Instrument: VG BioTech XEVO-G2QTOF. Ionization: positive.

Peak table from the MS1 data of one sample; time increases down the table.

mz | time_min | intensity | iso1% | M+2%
355.103 | 2.85 | 4.9e2 | - | -
128.950 | 2.85 | 6.9e2 | - | -
341.084 | 2.85 | 6.6e2 | - | -
141.958 | 2.86 | 5.4e2 | - | -
708.187 | 2.86 | 8.5e2 | - | -
182.985 | 2.86 | 4.8e2 | - | -
169.980 | 2.86 | 3.6e2 | - | -
517.126 | 2.86 | 4.9e2 | - | -
487.119 | 2.87 | 3.7e2 | - | -
707.203 | 2.87 | 6.4e2 | - | -
723.166 | 2.87 | 3.4e2 | - | -
659.163 | 2.87 | 4.8e2 | - | -
517.142 | 2.87 | 3.4e2 | - | -
113.963 | 2.87 | 3.4e2 | - | -
708.171 | 2.87 | 3.6e2 | - | -
516.124 | 2.88 | 5.6e2 | - | -
142.087 | 2.88 | 4.4e2 | - | -
803.147 | 2.88 | 3.2e2 | - | -
447.111 | 2.88 | 3.2e2 | 36 | -
135.078 | 2.88 | 3.7e2 | - | -
711.212 | 2.88 | 3.6e2 | - | -
248.128 | 2.88 | 3.2e2 | - | -
516.117 | 2.88 | 5.1e2 | - | -
531.118 | 2.88 | 3.1e2 | - | -
283.176 | 2.89 | 3.7e2 | - | -
661.182 | 2.89 | 3.3e2 | - | -
517.127 | 2.89 | 3.8e2 | - | -
723.179 | 2.89 | 4.2e2 | - | -
706.160 | 2.89 | 4.8e2 | - | -
692.185 | 2.89 | 4.2e2 | 69 | -
658.142 | 2.89 | 7.1e2 | 60 | -
723.203 | 2.89 | 3.2e2 | - | -
295.060 | 2.90 | 6.3e2 | 26 | -
594.254 | 2.90 | 6.2e2 | - | -
142.086 | 2.90 | 4.4e2 | - | -
355.101 | 2.90 | 4.2e2 | - | -
169.977 | 2.90 | 4.8e2 | - | -
112.019 | 2.90 | 3.3e2 | - | -
721.175 | 2.90 | 3.4e2 | - | -
182.985 | 2.91 | 4.2e2 | - | -
661.175 | 2.91 | 3.5e2 | - | -
202.952 | 2.92 | 4.6e2 | - | -
531.112 | 2.92 | 3.9e2 | - | -
128.950 | 2.92 | 6.6e2 | - | -
773.209 | 2.92 | 5.6e2 | 42 | -
721.163 | 2.93 | 4.9e2 | - | -
629.174 | 2.93 | 4.3e2 | - | -
305.065 | 2.94 | 4.6e2 | - | -
355.107 | 2.94 | 3.5e2 | - | -
706.168 | 2.94 | 3.4e2 | - | -
660.166 | 2.94 | 7.3e2 | - | -
466.103 | 2.94 | 3.5e2 | - | -
658.141 | 2.94 | 5.0e2 | - | -
629.160 | 2.94 | 5.0e2 | - | -
171.992 | 2.94 | 3.8e2 | - | -
466.115 | 2.95 | 3.3e2 | - | -
658.167 | 2.95 | 7.3e2 | - | -
693.183 | 2.95 | 3.4e2 | - | -
305.067 | 2.95 | 4.7e2 | - | -
515.124 | 2.96 | 4.9e2 | - | -
660.185 | 2.97 | 5.1e2 | - | -
387.154 | 2.97 | 6.5e2 | - | -
141.959 | 2.97 | 4.0e2 | - | -
337.091 | 2.97 | 3.4e2 | - | -
370.110 | 2.97 | 3.3e2 | - | -
202.951 | 2.97 | 4.8e2 | - | -
629.168 | 2.97 | 4.0e2 | - | -
370.087 | 2.97 | 3.7e2 | - | -
354.091 | 2.97 | 4.1e2 | - | -
158.002 | 2.97 | 5.6e2 | - | -
674.160 | 2.97 | 4.5e2 | - | -
181.050 | 2.97 | 3.5e2 | - | -
515.117 | 2.98 | 6.5e2 | 30 | -
179.034 | 2.98 | 5.1e2 | - | -
709.191 | 2.99 | 7.9e2 | - | -
674.151 | 2.99 | 5.4e2 | - | -
465.108 | 2.99 | 3.8e2 | - | -
182.986 | 2.99 | 3.7e2 | - | -
128.950 | 2.99 | 7.0e2 | - | -
660.174 | 2.99 | 4.8e2 | - | -
141.959 | 2.99 | 4.4e2 | - | -
141.956 | 2.99 | 3.7e2 | - | -
353.090 | 2.99 | 7.4e2 | - | -
186.955 | 2.99 | 6.3e2 | - | -
692.170 | 2.99 | 4.6e2 | 39 | -
265.152 | 3.00 | 6.6e2 | - | -
594.252 | 3.00 | 6.0e2 | - | -
660.164 | 3.00 | 5.6e2 | - | -
355.111 | 3.01 | 3.9e2 | - | -
658.152 | 3.02 | 6.5e2 | - | -
353.096 | 3.02 | 3.2e2 | - | -
660.173 | 3.02 | 5.4e2 | - | -
130.159 | 3.02 | 6.9e2 | 13 | -
171.993 | 3.02 | 4.4e2 | - | -
347.129 | 3.03 | 4.1e2 | 26 | -
139.002 | 3.03 | 3.1e2 | - | -
202.953 | 3.03 | 3.6e2 | - | -
707.201 | 3.03 | 4.9e2 | - | -
265.157 | 3.03 | 4.1e2 | - | -
202.950 | 3.03 | 3.7e2 | - | -
709.181 | 3.03 | 3.1e2 | 52 | -
365.137 | 3.03 | 3.3e2 | - | -
707.172 | 3.04 | 3.4e2 | - | -
660.183 | 3.04 | 3.7e2 | - | -
347.123 | 3.04 | 4.3e2 | - | -
660.164 | 3.04 | 3.8e2 | - | -
182.984 | 3.04 | 4.5e2 | - | -
158.002 | 3.04 | 4.2e2 | - | -
149.074 | 3.05 | 3.8e2 | - | -
498.010 | 3.05 | 5.6e2 | - | -
228.161 | 3.05 | 3.7e2 | - | -
709.187 | 3.05 | 3.7e2 | - | -
449.042 | 3.05 | 3.6e2 | - | -
499.013 | 3.05 | 3.3e2 | - | -
130.964 | 3.05 | 3.1e2 | - | -
354.081 | 3.05 | 4.0e2 | - | -
560.607 | 3.06 | 6.7e2 | - | -
763.103 | 3.06 | 5.9e2 | 59 | -
270.006 | 3.06 | 5.7e2 | - | -
602.103 | 3.06 | 3.2e2 | - | -
325.091 | 3.06 | 3.9e2 | - | -
551.124 | 3.06 | 7.0e2 | 66 | -
543.636 | 3.06 | 5.2e2 | - | -
737.155 | 3.07 | 5.1e2 | - | -
145.065 | 3.07 | 3.2e2 | - | -
913.705 | 3.07 | 7.7e2 | 57 | -
395.063 | 3.07 | 4.4e2 | - | -
735.150 | 3.07 | 3.9e2 | - | -
912.192 | 3.07 | 3.8e2 | - | -
498.005 | 3.07 | 3.1e2 | - | -
401.166 | 3.07 | 6.9e2 | - | -
1118.196 | 3.07 | 5.6e2 | - | -
449.035 | 3.07 | 3.6e2 | - | -
270.005 | 3.08 | 8.2e2 | - | -
708.190 | 3.08 | 5.5e2 | - | -
709.205 | 3.08 | 5.5e2 | - | -
761.121 | 3.08 | 4.3e2 | - | -
1090.251 | 3.08 | 3.4e2 | 63 | -
561.609 | 3.08 | 3.1e2 | - | -
551.130 | 3.08 | 7.4e2 | 19 | -
728.176 | 3.08 | 7.1e2 | - | -
1114.187 | 3.08 | 5.8e2 | 100 | -
141.958 | 3.08 | 5.1e2 | - | -
377.084 | 3.08 | 6.0e2 | - | -
1115.217 | 3.08 | 5.3e2 | - | -
731.175 | 3.09 | 4.8e2 | - | -
735.161 | 3.09 | 4.0e2 | 67 | -
135.043 | 3.09 | 6.5e2 | - | -
764.121 | 3.09 | 5.4e2 | - | -
602.081 | 3.09 | 3.3e2 | - | -
561.615 | 3.09 | 3.1e2 | 66 | -
157.048 | 3.09 | 5.1e2 | - | -
728.167 | 3.09 | 4.4e2 | - | -
561.122 | 3.09 | 8.6e2 | - | -
382.064 | 3.09 | 4.2e2 | - | -
111.044 | 3.10 | 4.7e2 | - | -
912.702 | 3.10 | 4.2e2 | - | -
551.624 | 3.10 | 3.7e2 | - | -
395.050 | 3.10 | 3.3e2 | - | -
602.093 | 3.10 | 3.1e2 | - | -
708.185 | 3.10 | 3.9e2 | - | -
288.018 | 3.10 | 5.0e2 | - | -
394.063 | 3.10 | 8.1e2 | - | -
335.077 | 3.10 | 6.7e2 | - | -
658.159 | 3.10 | 6.2e2 | - | -
338.094 | 3.10 | 3.6e2 | - | -
498.007 | 3.10 | 4.2e2 | - | -
551.113 | 3.11 | 4.8e2 | - | -
761.099 | 3.11 | 4.7e2 | - | -
371.099 | 3.11 | 3.7e2 | - | -
327.200 | 3.11 | 3.3e2 | - | -
1114.187 | 3.11 | 6.0e2 | - | -
551.632 | 3.11 | 5.2e2 | 40 | -
729.179 | 3.11 | 3.1e2 | - | -
153.093 | 3.11 | 3.1e2 | - | -
129.055 | 3.11 | 5.1e2 | - | -
761.113 | 3.11 | 5.0e2 | - | -
139.038 | 3.11 | 4.8e2 | - | -
660.164 | 3.11 | 3.7e2 | - | -
378.215 | 3.12 | 4.8e2 | - | -
377.081 | 3.12 | 3.8e2 | - | -
474.260 | 3.12 | 5.3e2 | 16 | -
515.122 | 3.12 | 4.1e2 | - | -
913.187 | 3.12 | 3.1e2 | - | -
171.101 | 3.12 | 6.6e2 | - | -
658.153 | 3.12 | 6.1e2 | - | -
709.192 | 3.12 | 4.6e2 | - | -
180.041 | 3.12 | 3.3e2 | - | -
454.022 | 3.13 | 6.1e2 | - | -
449.042 | 3.13 | 3.8e2 | - | -
195.030 | 3.13 | 3.4e2 | - | -
171.104 | 3.13 | 4.9e2 | - | -
559.603 | 3.15 | 4.7e2 | - | -
148.047 | 3.15 | 3.9e2 | - | -
757.213 | 3.15 | 3.1e2 | - | -
611.164 | 3.16 | 4.9e2 | 41 | -
498.015 | 3.16 | 4.2e2 | - | -
344.132 | 3.16 | 3.4e2 | - | -
594.253 | 3.16 | 4.5e2 | - | -
611.152 | 3.16 | 3.2e2 | - | -
